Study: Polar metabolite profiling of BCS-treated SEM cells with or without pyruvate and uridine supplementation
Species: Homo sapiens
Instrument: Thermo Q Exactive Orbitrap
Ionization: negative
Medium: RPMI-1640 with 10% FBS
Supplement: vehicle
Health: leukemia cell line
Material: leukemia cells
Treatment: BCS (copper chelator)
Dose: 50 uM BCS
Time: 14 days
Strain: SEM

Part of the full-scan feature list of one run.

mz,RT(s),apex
257.981,7,7.2e4
121.029,12,5.9e5
166.054,12,4.8e5
166.054,42,4.5e5
121.029,45,5.7e5
166.054,50,4.5e5
194.906,53,4.3e5
116.928,53,2.7e5
195.906,53,7.0e4
121.029,56,5.8e5
272.883,70,1.6e5
121.029,90,5.7e5
93.019,95,6.2e4
865.509,101,3.7e5
867.523,101,2.8e5
819.522,101,2.3e5
869.537,101,1.8e5
821.537,101,1.1e5
797.539,101,1.1e5
843.524,101,1.1e5
328.149,101,5.8e4
675.283,102,9.2e4
747.521,102,1.1e6
484.305,102,1.1e6
775.555,102,5.2e5
465.305,102,3.6e5
773.538,102,2.5e5
477.289,102,2.5e5
745.505,102,1.6e5
647.249,102,1.6e5
769.508,102,1.4e5
619.219,102,1.3e5
496.219,102,9.8e4
480.224,102,9.4e4
719.489,102,8.6e4
508.256,102,6.7e4
524.250,102,6.6e4
845.541,102,6.5e4
491.305,102,5.9e4
593.373,102,5.8e4
